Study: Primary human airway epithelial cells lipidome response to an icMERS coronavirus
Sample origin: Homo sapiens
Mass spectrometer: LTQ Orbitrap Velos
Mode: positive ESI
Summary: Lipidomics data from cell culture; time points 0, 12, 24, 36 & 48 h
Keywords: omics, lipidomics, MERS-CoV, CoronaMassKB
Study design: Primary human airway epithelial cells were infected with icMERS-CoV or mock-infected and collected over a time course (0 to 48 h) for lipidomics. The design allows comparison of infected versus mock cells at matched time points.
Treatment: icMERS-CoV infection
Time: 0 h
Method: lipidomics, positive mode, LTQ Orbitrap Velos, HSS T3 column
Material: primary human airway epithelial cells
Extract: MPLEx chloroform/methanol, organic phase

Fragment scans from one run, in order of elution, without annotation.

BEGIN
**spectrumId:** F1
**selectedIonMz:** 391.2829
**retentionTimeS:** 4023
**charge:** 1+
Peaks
pic 113.099 intensité 35
pic 148.991 intensité 93
pic 167.023 intensité 21
pic 261.147 intensité 15
pic 279.155 intensité 100
pic 373.369 intensité 6
END

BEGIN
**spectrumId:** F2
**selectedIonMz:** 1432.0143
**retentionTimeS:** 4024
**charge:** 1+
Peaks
pic 580.804 intensité 20
pic 839.559 intensité 30
pic 849.753 intensité 29
pic 853.545 intensité 58
pic 855.781 intensité 21
pic 857.606 intensité 35
pic 859.560 intensité 34
pic 871.541 intensité 21
pic 1076.881 intensité 22
pic 1095.641 intensité 25
pic 1104.066 intensité 22
pic 1153.764 intensité 20
pic 1304.258 intensité 26
pic 1313.983 intensité 30
pic 1372.089 intensité 26
pic 1395.662 intensité 28
pic 1396.438 intensité 28
pic 1414.339 intensité 100
END

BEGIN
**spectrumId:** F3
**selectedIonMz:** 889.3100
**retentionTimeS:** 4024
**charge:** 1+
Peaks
pic 532.539 intensité 16
pic 557.683 intensité 15
pic 590.638 intensité 15
pic 592.663 intensité 14
pic 615.958 intensité 24
pic 636.227 intensité 12
pic 707.231 intensité 22
pic 801.686 intensité 51
pic 802.777 intensité 12
pic 807.933 intensité 17
pic 827.936 intensité 22
pic 829.874 intensité 39
pic 831.327 intensité 19
pic 852.949 intensité 20
pic 855.114 intensité 21
pic 871.070 intensité 75
pic 872.067 intensité 100
pic 872.994 intensité 30
END

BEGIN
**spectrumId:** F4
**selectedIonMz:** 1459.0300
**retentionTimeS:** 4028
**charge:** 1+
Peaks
pic 576.811 intensité 32
pic 604.829 intensité 42
pic 851.808 intensité 39
pic 853.642 intensité 37
pic 855.816 intensité 29
pic 857.552 intensité 35
pic 865.649 intensité 100
pic 882.823 intensité 29
pic 883.724 intensité 92
pic 885.780 intensité 57
pic 905.793 intensité 50
pic 920.230 intensité 28
pic 950.174 intensité 33
pic 1208.085 intensité 54
pic 1402.315 intensité 40
pic 1427.644 intensité 35
pic 1440.342 intensité 45
pic 1441.565 intensité 41
END

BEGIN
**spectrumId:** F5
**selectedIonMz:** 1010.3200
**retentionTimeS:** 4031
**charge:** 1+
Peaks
pic 237.075 intensité 100
pic 311.098 intensité 23
pic 355.176 intensité 15
pic 371.182 intensité 10
pic 385.199 intensité 9
pic 408.400 intensité 37
pic 459.162 intensité 16
pic 519.295 intensité 11
pic 561.420 intensité 10
pic 603.770 intensité 57
pic 607.321 intensité 10
pic 681.401 intensité 11
pic 755.157 intensité 8
pic 922.262 intensité 10
pic 950.245 intensité 10
pic 952.076 intensité 11
pic 992.248 intensité 56
pic 993.144 intensité 32
END

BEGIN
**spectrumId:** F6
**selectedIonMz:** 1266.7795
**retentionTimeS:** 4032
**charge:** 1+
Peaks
pic 595.245 intensité 16
pic 662.665 intensité 39
pic 681.678 intensité 17
pic 685.704 intensité 27
pic 709.704 intensité 18
pic 800.743 intensité 19
pic 1070.145 intensité 22
pic 1087.002 intensité 25
pic 1106.060 intensité 100
pic 1111.183 intensité 24
pic 1204.034 intensité 20
pic 1206.796 intensité 37
pic 1207.502 intensité 30
pic 1208.493 intensité 34
pic 1231.276 intensité 19
pic 1248.398 intensité 49
pic 1249.316 intensité 59
pic 1250.176 intensité 43
END

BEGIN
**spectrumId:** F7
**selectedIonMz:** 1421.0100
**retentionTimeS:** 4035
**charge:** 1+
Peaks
pic 486.587 intensité 36
pic 548.902 intensité 21
pic 821.919 intensité 28
pic 822.655 intensité 43
pic 827.778 intensité 22
pic 843.596 intensité 33
pic 846.613 intensité 31
pic 871.761 intensité 23
pic 900.549 intensité 24
pic 1008.172 intensité 22
pic 1063.430 intensité 22
pic 1161.089 intensité 30
pic 1221.139 intensité 31
pic 1361.567 intensité 76
pic 1363.695 intensité 30
pic 1403.375 intensité 100
pic 1404.356 intensité 60
pic 1405.211 intensité 26
END

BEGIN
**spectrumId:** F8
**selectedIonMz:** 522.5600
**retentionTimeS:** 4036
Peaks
pic 504.634 intensité 100
END

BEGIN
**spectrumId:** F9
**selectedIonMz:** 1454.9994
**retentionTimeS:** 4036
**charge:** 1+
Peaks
pic 95.085 intensité 6
pic 256.958 intensité 12
pic 265.253 intensité 6
pic 266.253 intensité 4
pic 274.969 intensité 100
pic 275.972 intensité 21
pic 276.972 intensité 30
pic 522.560 intensité 6
pic 545.351 intensité 5
pic 575.498 intensité 10
pic 576.505 intensité 26
pic 577.509 intensité 21
pic 578.509 intensité 10
pic 603.531 intensité 7
pic 604.538 intensité 17
pic 605.539 intensité 22
pic 606.539 intensité 11
END

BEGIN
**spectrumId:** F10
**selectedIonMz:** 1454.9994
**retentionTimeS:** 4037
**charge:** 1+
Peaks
pic 575.682 intensité 16
pic 576.704 intensité 32
pic 577.658 intensité 43
pic 578.692 intensité 33
pic 603.715 intensité 17
pic 604.679 intensité 37
pic 605.684 intensité 34
pic 606.742 intensité 21
pic 849.712 intensité 16
pic 850.657 intensité 74
pic 851.667 intensité 86
pic 852.736 intensité 74
pic 853.654 intensité 36
pic 877.745 intensité 12
pic 878.706 intensité 55
pic 879.678 intensité 100
pic 880.701 intensité 90
pic 881.698 intensité 31
END

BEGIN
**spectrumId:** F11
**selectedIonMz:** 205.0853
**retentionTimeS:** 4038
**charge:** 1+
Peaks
pic 109.113 intensité 5
pic 121.099 intensité 24
pic 135.128 intensité 11
pic 142.146 intensité 7
pic 147.172 intensité 16
pic 149.094 intensité 100
pic 163.140 intensité 24
pic 164.041 intensité 37
pic 187.185 intensité 31
END

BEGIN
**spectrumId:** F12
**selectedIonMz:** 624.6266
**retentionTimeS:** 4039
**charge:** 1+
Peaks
pic 252.268 intensité 4
pic 270.279 intensité 6
pic 282.279 intensité 71
pic 300.290 intensité 100
pic 368.388 intensité 73
pic 606.616 intensité 12
pic 624.618 intensité 52
END

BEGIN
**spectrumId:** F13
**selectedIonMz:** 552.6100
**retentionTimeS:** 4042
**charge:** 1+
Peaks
pic 533.781 intensité 31
pic 534.801 intensité 100
pic 535.760 intensité 9
END

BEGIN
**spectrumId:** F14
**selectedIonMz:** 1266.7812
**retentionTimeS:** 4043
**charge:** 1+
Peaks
pic 609.643 intensité 6
pic 658.611 intensité 8
pic 666.595 intensité 7
pic 681.631 intensité 18
pic 682.705 intensité 27
pic 693.869 intensité 8
pic 708.658 intensité 8
pic 718.894 intensité 8
pic 833.005 intensité 9
pic 930.967 intensité 6
pic 985.073 intensité 7
pic 1108.060 intensité 100
pic 1209.079 intensité 20
pic 1233.699 intensité 9
pic 1235.450 intensité 7
pic 1250.542 intensité 21
pic 1251.611 intensité 29
pic 1252.283 intensité 7
END

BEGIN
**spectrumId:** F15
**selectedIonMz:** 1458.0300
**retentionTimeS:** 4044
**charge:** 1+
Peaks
pic 577.560 intensité 56
pic 837.647 intensité 39
pic 839.825 intensité 63
pic 851.724 intensité 72
pic 853.502 intensité 62
pic 854.627 intensité 99
pic 863.698 intensité 37
pic 865.715 intensité 36
pic 867.904 intensité 34
pic 880.577 intensité 100
pic 881.920 intensité 42
pic 882.661 intensité 34
pic 883.709 intensité 94
pic 1176.084 intensité 37
pic 1397.809 intensité 42
pic 1423.561 intensité 39
pic 1439.728 intensité 100
pic 1440.531 intensité 62
END

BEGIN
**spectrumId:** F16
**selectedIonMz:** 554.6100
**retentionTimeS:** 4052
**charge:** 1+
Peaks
pic 296.331 intensité 24
pic 297.335 intensité 32
pic 298.338 intensité 4
pic 300.326 intensité 3
pic 301.330 intensité 3
pic 535.601 intensité 16
pic 536.605 intensité 5
pic 554.614 intensité 100
END

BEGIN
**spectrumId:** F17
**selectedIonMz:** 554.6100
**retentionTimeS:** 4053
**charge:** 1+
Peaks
pic 535.929 intensité 100
pic 536.749 intensité 6
END

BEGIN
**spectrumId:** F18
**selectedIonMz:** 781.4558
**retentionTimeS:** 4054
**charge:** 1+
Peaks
pic 340.093 intensité 19
pic 389.434 intensité 54
pic 390.479 intensité 12
pic 407.494 intensité 100
pic 597.610 intensité 4
pic 721.536 intensité 25
pic 722.723 intensité 16
pic 724.859 intensité 5
pic 746.790 intensité 16
pic 762.954 intensité 13
pic 763.940 intensité 32
pic 764.647 intensité 20
END

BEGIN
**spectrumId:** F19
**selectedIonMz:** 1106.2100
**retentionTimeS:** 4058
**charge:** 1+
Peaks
pic 296.330 intensité 4
pic 552.606 intensité 50
pic 553.610 intensité 100
pic 554.613 intensité 51
END

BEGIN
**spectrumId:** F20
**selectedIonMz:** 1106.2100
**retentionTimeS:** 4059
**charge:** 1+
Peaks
pic 552.872 intensité 54
pic 553.765 intensité 100
pic 554.675 intensité 50
END

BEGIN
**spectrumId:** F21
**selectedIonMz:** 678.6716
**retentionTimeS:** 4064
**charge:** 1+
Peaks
pic 642.763 intensité 5
pic 646.854 intensité 4
pic 660.829 intensité 100
pic 661.658 intensité 46
END

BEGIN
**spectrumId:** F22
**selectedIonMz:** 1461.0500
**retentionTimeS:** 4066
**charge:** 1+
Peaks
pic 603.737 intensité 29
pic 839.622 intensité 53
pic 841.804 intensité 28
pic 849.634 intensité 37
pic 858.171 intensité 42
pic 859.771 intensité 44
pic 860.675 intensité 35
pic 867.562 intensité 34
pic 871.748 intensité 93
pic 885.672 intensité 86
pic 886.825 intensité 47
pic 888.948 intensité 59
pic 1091.170 intensité 28
pic 1127.080 intensité 39
pic 1376.014 intensité 100
pic 1400.383 intensité 35
pic 1442.756 intensité 84
pic 1443.792 intensité 96
END

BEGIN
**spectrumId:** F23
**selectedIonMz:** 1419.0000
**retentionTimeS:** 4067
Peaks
pic 805.757 intensité 22
pic 817.019 intensité 27
pic 826.703 intensité 100
pic 843.725 intensité 27
pic 853.721 intensité 27
pic 868.591 intensité 21
pic 871.661 intensité 32
pic 897.522 intensité 21
pic 979.123 intensité 20
pic 1015.619 intensité 29
pic 1175.148 intensité 23
pic 1306.619 intensité 32
pic 1359.616 intensité 32
pic 1372.649 intensité 25
pic 1382.928 intensité 21
pic 1400.551 intensité 33
pic 1401.296 intensité 64
pic 1409.678 intensité 25
END

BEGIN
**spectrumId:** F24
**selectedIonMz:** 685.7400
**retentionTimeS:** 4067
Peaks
pic 132.138 intensité 19
pic 133.141 intensité 6
pic 355.070 intensité 5
pic 360.028 intensité 5
pic 430.090 intensité 5
pic 552.606 intensité 5
pic 553.610 intensité 41
pic 554.613 intensité 100
END

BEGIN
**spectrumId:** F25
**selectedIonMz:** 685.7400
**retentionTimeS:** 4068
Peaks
pic 552.834 intensité 11
pic 553.787 intensité 64
pic 554.697 intensité 100
pic 555.468 intensité 5
END

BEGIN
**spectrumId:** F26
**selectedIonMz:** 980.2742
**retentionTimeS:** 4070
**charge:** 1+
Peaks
pic 149.045 intensité 65
pic 167.055 intensité 26
pic 221.084 intensité 66
pic 225.043 intensité 57
pic 239.095 intensité 45
pic 281.051 intensité 51
pic 285.009 intensité 31
pic 295.103 intensité 6
pic 299.061 intensité 100
pic 341.017 intensité 37
pic 344.976 intensité 20
pic 355.070 intensité 80
pic 359.028 intensité 96
pic 400.984 intensité 10
pic 415.036 intensité 40
pic 418.995 intensité 8
pic 429.088 intensité 24
pic 475.003 intensité 6
END

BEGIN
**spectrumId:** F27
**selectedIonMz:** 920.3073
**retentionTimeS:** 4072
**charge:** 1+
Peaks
pic 149.045 intensité 64
pic 167.055 intensité 27
pic 209.012 intensité 6
pic 221.084 intensité 87
pic 225.043 intensité 100
pic 227.022 intensité 7
pic 239.095 intensité 57
pic 281.051 intensité 27
pic 285.009 intensité 9
pic 295.103 intensité 7
pic 299.061 intensité 54
pic 355.070 intensité 7
pic 359.028 intensité 5
END

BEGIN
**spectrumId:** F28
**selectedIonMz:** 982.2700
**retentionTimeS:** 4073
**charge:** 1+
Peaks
pic 149.045 intensité 86
pic 167.055 intensité 36
pic 221.084 intensité 78
pic 225.043 intensité 71
pic 239.095 intensité 49
pic 281.051 intensité 47
pic 285.009 intensité 30
pic 299.061 intensité 100
pic 300.062 intensité 33
pic 301.058 intensité 27
pic 341.017 intensité 35
pic 355.069 intensité 61
pic 356.070 intensité 30
pic 357.067 intensité 31
pic 359.028 intensité 80
pic 360.029 intensité 35
pic 361.026 intensité 34
pic 415.036 intensité 26
END

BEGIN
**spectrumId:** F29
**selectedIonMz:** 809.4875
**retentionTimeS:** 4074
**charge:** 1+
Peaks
pic 340.001 intensité 15
pic 417.498 intensité 46
pic 435.512 intensité 100
pic 792.424 intensité 20
END

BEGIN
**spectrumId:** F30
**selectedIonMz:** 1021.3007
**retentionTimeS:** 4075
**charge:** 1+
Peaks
pic 408.412 intensité 22
pic 468.654 intensité 42
pic 469.671 intensité 42
pic 552.883 intensité 42
pic 553.828 intensité 45
pic 585.605 intensité 10
pic 613.631 intensité 71
pic 627.836 intensité 21
pic 628.783 intensité 11
pic 630.815 intensité 50
pic 656.841 intensité 11
pic 658.688 intensité 21
pic 663.836 intensité 17
pic 766.819 intensité 14
pic 1002.606 intensité 14
pic 1003.238 intensité 44
pic 1004.087 intensité 36
pic 1021.293 intensité 100
END

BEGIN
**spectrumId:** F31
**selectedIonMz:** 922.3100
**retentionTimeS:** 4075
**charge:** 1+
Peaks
pic 149.044 intensité 65
pic 167.055 intensité 24
pic 221.084 intensité 100
pic 222.084 intensité 21
pic 223.080 intensité 15
pic 225.042 intensité 94
pic 226.043 intensité 20
pic 227.038 intensité 20
pic 239.094 intensité 63
pic 240.095 intensité 13
pic 241.091 intensité 11
pic 281.050 intensité 26
pic 295.102 intensité 23
pic 296.102 intensité 8
pic 299.061 intensité 45
pic 300.062 intensité 15
pic 301.058 intensité 15
pic 552.606 intensité 90
END

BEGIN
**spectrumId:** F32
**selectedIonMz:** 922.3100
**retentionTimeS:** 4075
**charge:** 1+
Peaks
pic 207.012 intensité 17
pic 209.001 intensité 6
pic 221.043 intensité 36
pic 221.993 intensité 14
pic 223.109 intensité 10
pic 281.054 intensité 18
pic 282.038 intensité 8
pic 283.089 intensité 8
pic 295.092 intensité 32
pic 296.039 intensité 16
pic 297.142 intensité 17
pic 369.121 intensité 45
pic 370.149 intensité 24
pic 371.137 intensité 21
pic 445.157 intensité 5
pic 552.704 intensité 100
pic 904.043 intensité 5
pic 905.325 intensité 13
END

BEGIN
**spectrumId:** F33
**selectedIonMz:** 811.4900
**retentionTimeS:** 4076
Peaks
pic 340.049 intensité 15
pic 341.047 intensité 9
pic 342.055 intensité 13
pic 435.514 intensité 100
pic 751.721 intensité 12
pic 752.708 intensité 10
pic 793.110 intensité 10
pic 794.377 intensité 64
END

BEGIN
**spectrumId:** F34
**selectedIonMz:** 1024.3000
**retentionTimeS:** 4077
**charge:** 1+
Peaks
pic 251.104 intensité 16
pic 463.447 intensité 36
pic 464.524 intensité 16
pic 590.708 intensité 17
pic 662.875 intensité 16
pic 695.906 intensité 24
pic 840.896 intensité 21
pic 875.855 intensité 16
pic 919.044 intensité 18
pic 930.308 intensité 27
pic 938.747 intensité 21
pic 964.209 intensité 27
pic 964.943 intensité 30
pic 966.274 intensité 44
pic 980.474 intensité 18
pic 988.102 intensité 24
pic 1006.277 intensité 100
pic 1007.113 intensité 57
END

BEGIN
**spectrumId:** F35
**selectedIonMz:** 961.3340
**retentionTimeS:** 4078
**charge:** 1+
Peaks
pic 925.881 intensité 33
pic 926.959 intensité 30
pic 943.930 intensité 100
pic 944.975 intensité 57
END

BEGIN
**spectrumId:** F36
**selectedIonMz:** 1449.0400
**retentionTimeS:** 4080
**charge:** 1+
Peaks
pic 601.700 intensité 29
pic 843.395 intensité 30
pic 845.970 intensité 33
pic 847.641 intensité 43
pic 849.047 intensité 66
pic 853.624 intensité 47
pic 854.704 intensité 76
pic 855.752 intensité 100
pic 856.522 intensité 34
pic 871.644 intensité 55
pic 873.176 intensité 85
pic 874.120 intensité 27
pic 874.787 intensité 55
pic 881.614 intensité 44
pic 1230.407 intensité 28
pic 1389.550 intensité 27
pic 1391.734 intensité 38
pic 1431.272 intensité 56
END

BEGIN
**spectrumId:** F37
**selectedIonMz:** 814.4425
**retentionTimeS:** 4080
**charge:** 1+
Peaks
pic 184.004 intensité 100
pic 392.345 intensité 18
pic 519.587 intensité 14
pic 543.546 intensité 8
pic 545.659 intensité 20
pic 547.680 intensité 13
pic 571.758 intensité 7
pic 573.567 intensité 12
pic 606.680 intensité 7
pic 629.644 intensité 53
pic 717.013 intensité 8
pic 726.610 intensité 7
pic 752.167 intensité 7
pic 753.885 intensité 10
pic 779.861 intensité 8
pic 795.934 intensité 53
pic 796.896 intensité 66
pic 797.815 intensité 39
END

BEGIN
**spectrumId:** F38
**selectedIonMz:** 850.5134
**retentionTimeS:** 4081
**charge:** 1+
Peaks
pic 551.625 intensité 13
pic 575.950 intensité 15
pic 576.586 intensité 76
pic 637.482 intensité 13
pic 663.927 intensité 14
pic 709.714 intensité 15
pic 763.751 intensité 30
pic 765.170 intensité 13
pic 790.763 intensité 13
pic 791.842 intensité 46
pic 792.873 intensité 21
pic 793.790 intensité 16
pic 794.957 intensité 15
pic 807.814 intensité 14
pic 815.877 intensité 18
pic 831.988 intensité 35
pic 833.039 intensité 100
pic 834.007 intensité 22
END

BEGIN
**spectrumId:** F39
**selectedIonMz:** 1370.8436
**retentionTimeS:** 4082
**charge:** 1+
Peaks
pic 535.473 intensité 29
pic 550.660 intensité 36
pic 567.412 intensité 30
pic 630.817 intensité 23
pic 695.567 intensité 19
pic 745.684 intensité 19
pic 769.874 intensité 37
pic 776.802 intensité 19
pic 785.835 intensité 34
pic 795.695 intensité 27
pic 823.658 intensité 44
pic 951.816 intensité 22
pic 1130.997 intensité 20
pic 1311.320 intensité 21
pic 1312.647 intensité 24
pic 1318.397 intensité 34
pic 1328.742 intensité 23
pic 1354.480 intensité 100
END

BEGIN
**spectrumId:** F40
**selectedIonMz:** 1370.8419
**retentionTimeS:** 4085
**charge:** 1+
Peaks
pic 761.888 intensité 49
pic 783.668 intensité 38
pic 796.679 intensité 63
pic 817.938 intensité 63
pic 848.077 intensité 45
pic 901.200 intensité 50
pic 939.986 intensité 45
pic 1104.969 intensité 79
pic 1115.183 intensité 62
pic 1117.151 intensité 50
pic 1251.444 intensité 100
pic 1257.763 intensité 37
pic 1309.268 intensité 55
pic 1320.672 intensité 85
pic 1339.682 intensité 57
pic 1343.626 intensité 39
pic 1352.466 intensité 72
pic 1353.472 intensité 62
END

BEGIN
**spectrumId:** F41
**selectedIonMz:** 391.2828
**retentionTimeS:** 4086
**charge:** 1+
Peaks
pic 113.108 intensité 33
pic 149.045 intensité 98
pic 167.015 intensité 21
pic 261.165 intensité 18
pic 279.174 intensité 100
END

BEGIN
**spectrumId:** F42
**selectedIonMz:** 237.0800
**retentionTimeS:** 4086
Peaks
pic 116.968 intensité 47
pic 134.978 intensité 7
pic 195.036 intensité 100
pic 237.083 intensité 14
END

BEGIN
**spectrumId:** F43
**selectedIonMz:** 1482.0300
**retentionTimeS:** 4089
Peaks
pic 603.644 intensité 30
pic 604.656 intensité 37
pic 605.733 intensité 14
pic 860.666 intensité 5
pic 877.631 intensité 67
pic 878.663 intensité 100
pic 879.657 intensité 41
END

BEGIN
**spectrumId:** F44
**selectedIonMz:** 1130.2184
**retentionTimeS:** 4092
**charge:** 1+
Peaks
pic 552.731 intensité 81
pic 553.754 intensité 4
pic 578.741 intensité 100
END

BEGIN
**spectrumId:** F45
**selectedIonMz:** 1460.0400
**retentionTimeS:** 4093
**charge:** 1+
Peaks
pic 718.801 intensité 12
pic 854.768 intensité 10
pic 855.948 intensité 10
pic 856.791 intensité 12
pic 857.759 intensité 19
pic 871.870 intensité 27
pic 885.695 intensité 61
pic 899.858 intensité 22
pic 1088.285 intensité 10
pic 1182.557 intensité 14
pic 1340.550 intensité 17
pic 1364.697 intensité 11
pic 1375.464 intensité 10
pic 1401.053 intensité 13
pic 1402.387 intensité 11
pic 1421.157 intensité 10
pic 1441.794 intensité 19
pic 1442.559 intensité 100
END

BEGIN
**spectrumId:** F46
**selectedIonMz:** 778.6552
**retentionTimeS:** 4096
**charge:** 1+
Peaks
pic 731.780 intensité 5
pic 743.770 intensité 100
pic 760.952 intensité 12
pic 761.822 intensité 18
END

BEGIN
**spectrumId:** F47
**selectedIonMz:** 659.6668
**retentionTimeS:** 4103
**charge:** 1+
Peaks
pic 239.210 intensité 7
pic 295.271 intensité 9
pic 309.357 intensité 8
pic 323.362 intensité 11
pic 337.419 intensité 11
pic 351.433 intensité 10
pic 365.391 intensité 15
pic 379.431 intensité 7
pic 407.433 intensité 9
pic 421.501 intensité 9
pic 435.520 intensité 13
pic 519.698 intensité 8
pic 601.758 intensité 7
pic 603.714 intensité 10
pic 613.855 intensité 8
pic 623.815 intensité 12
pic 641.766 intensité 100
pic 642.699 intensité 10
END

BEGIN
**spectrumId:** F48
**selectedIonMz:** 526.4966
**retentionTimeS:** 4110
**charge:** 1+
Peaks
pic 268.299 intensité 1
pic 269.303 intensité 1
pic 296.331 intensité 1
pic 297.334 intensité 1
pic 507.569 intensité 1
pic 511.470 intensité 1
pic 526.497 intensité 100
END

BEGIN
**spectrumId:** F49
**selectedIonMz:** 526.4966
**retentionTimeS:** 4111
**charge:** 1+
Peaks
pic 507.699 intensité 100
pic 508.715 intensité 43
pic 511.624 intensité 25
END

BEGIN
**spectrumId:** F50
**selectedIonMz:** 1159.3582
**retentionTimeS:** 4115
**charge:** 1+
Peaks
pic 552.707 intensité 49
pic 608.775 intensité 100
pic 609.697 intensité 4
END

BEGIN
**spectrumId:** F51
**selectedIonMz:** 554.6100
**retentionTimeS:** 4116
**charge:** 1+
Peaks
pic 535.880 intensité 100
pic 536.913 intensité 8
END

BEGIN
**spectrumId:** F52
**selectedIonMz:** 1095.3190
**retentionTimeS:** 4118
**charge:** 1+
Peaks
pic 392.368 intensité 16
pic 490.594 intensité 54
pic 491.531 intensité 21
pic 492.522 intensité 19
pic 518.415 intensité 29
pic 546.649 intensité 11
pic 547.539 intensité 14
pic 603.658 intensité 17
pic 604.669 intensité 46
pic 756.647 intensité 15
pic 757.728 intensité 27
pic 1021.936 intensité 12
pic 1034.297 intensité 14
pic 1036.149 intensité 14
pic 1038.206 intensité 12
pic 1064.362 intensité 12
pic 1078.203 intensité 100
pic 1079.310 intensité 53
END

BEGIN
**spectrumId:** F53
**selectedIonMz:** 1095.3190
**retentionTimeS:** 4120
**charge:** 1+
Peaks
pic 490.433 intensité 100
pic 491.459 intensité 31
pic 492.548 intensité 12
pic 506.671 intensité 11
pic 518.379 intensité 34
pic 546.530 intensité 10
pic 603.622 intensité 72
pic 731.778 intensité 9
pic 756.613 intensité 21
pic 934.067 intensité 9
pic 1008.305 intensité 13
pic 1035.124 intensité 12
pic 1036.065 intensité 12
pic 1037.047 intensité 22
pic 1037.771 intensité 11
pic 1059.223 intensité 10
pic 1077.165 intensité 69
pic 1078.278 intensité 42
END

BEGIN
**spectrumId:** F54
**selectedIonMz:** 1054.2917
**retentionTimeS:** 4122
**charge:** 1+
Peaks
pic 149.044 intensité 86
pic 167.055 intensité 30
pic 221.084 intensité 89
pic 225.042 intensité 69
pic 239.094 intensité 45
pic 281.050 intensité 56
pic 282.051 intensité 22
pic 285.009 intensité 45
pic 299.061 intensité 92
pic 300.060 intensité 28
pic 341.017 intensité 22
pic 344.975 intensité 21
pic 355.069 intensité 100
pic 356.069 intensité 56
pic 359.027 intensité 55
pic 360.027 intensité 25
pic 415.034 intensité 27
pic 416.036 intensité 17
END

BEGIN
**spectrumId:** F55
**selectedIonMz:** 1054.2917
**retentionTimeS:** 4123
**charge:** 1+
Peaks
pic 149.045 intensité 62
pic 167.055 intensité 31
pic 221.084 intensité 75
pic 225.042 intensité 53
pic 239.094 intensité 43
pic 281.050 intensité 46
pic 285.009 intensité 39
pic 299.061 intensité 96
pic 341.017 intensité 28
pic 344.976 intensité 18
pic 355.069 intensité 100
pic 359.028 intensité 74
pic 400.983 intensité 8
pic 415.035 intensité 32
pic 418.994 intensité 10
pic 429.087 intensité 13
END

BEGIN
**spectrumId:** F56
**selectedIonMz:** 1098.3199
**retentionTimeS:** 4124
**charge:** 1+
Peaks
pic 487.198 intensité 18
pic 491.591 intensité 26
pic 606.718 intensité 19
pic 772.840 intensité 17
pic 815.836 intensité 24
pic 832.710 intensité 14
pic 1008.045 intensité 23
pic 1012.637 intensité 16
pic 1036.449 intensité 18
pic 1038.057 intensité 58
pic 1039.163 intensité 19
pic 1039.900 intensité 15
pic 1041.279 intensité 15
pic 1061.247 intensité 15
pic 1066.750 intensité 15
pic 1080.245 intensité 73
pic 1081.120 intensité 100
pic 1089.220 intensité 18
END

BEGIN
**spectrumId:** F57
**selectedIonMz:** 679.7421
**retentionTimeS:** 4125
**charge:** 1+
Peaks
pic 97.100 intensité 41
pic 106.904 intensité 68
pic 119.083 intensité 44
pic 133.844 intensité 43
pic 201.815 intensité 42
pic 202.956 intensité 42
pic 211.159 intensité 42
pic 253.263 intensité 40
pic 333.729 intensité 41
pic 415.438 intensité 46
pic 426.815 intensité 44
pic 448.988 intensité 42
pic 454.273 intensité 52
pic 485.445 intensité 43
pic 520.931 intensité 48
pic 533.593 intensité 50
pic 535.402 intensité 42
pic 661.715 intensité 100
END

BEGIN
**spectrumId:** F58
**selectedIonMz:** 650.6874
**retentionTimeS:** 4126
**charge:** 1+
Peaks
pic 95.086 intensité 6
pic 184.073 intensité 5
pic 267.268 intensité 9
pic 284.293 intensité 5
pic 295.299 intensité 100
pic 323.330 intensité 97
pic 326.341 intensité 10
pic 327.345 intensité 9
pic 328.355 intensité 5
pic 356.389 intensité 5
pic 394.440 intensité 19
pic 422.472 intensité 9
pic 450.502 intensité 19
pic 478.533 intensité 25
pic 538.591 intensité 7
pic 592.639 intensité 97
pic 632.660 intensité 8
pic 632.721 intensité 13
END

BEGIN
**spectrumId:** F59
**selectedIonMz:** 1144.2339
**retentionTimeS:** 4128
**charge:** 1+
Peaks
pic 552.753 intensité 82
pic 557.615 intensité 41
pic 566.689 intensité 51
pic 578.776 intensité 57
pic 582.616 intensité 33
pic 583.652 intensité 24
pic 723.807 intensité 22
pic 874.079 intensité 22
pic 884.035 intensité 19
pic 891.912 intensité 100
pic 892.716 intensité 95
pic 914.607 intensité 21
pic 945.868 intensité 21
pic 958.223 intensité 22
pic 1084.186 intensité 49
pic 1101.059 intensité 20
pic 1102.136 intensité 42
pic 1126.291 intensité 96
END

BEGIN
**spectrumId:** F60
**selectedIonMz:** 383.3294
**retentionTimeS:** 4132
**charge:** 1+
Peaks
pic 107.144 intensité 5
pic 145.073 intensité 4
pic 157.199 intensité 18
pic 171.211 intensité 4
pic 213.228 intensité 6
pic 257.232 intensité 7
pic 271.301 intensité 6
pic 285.152 intensité 4
pic 309.382 intensité 4
pic 323.163 intensité 10
pic 327.224 intensité 5
pic 365.415 intensité 100
pic 366.272 intensité 8
END
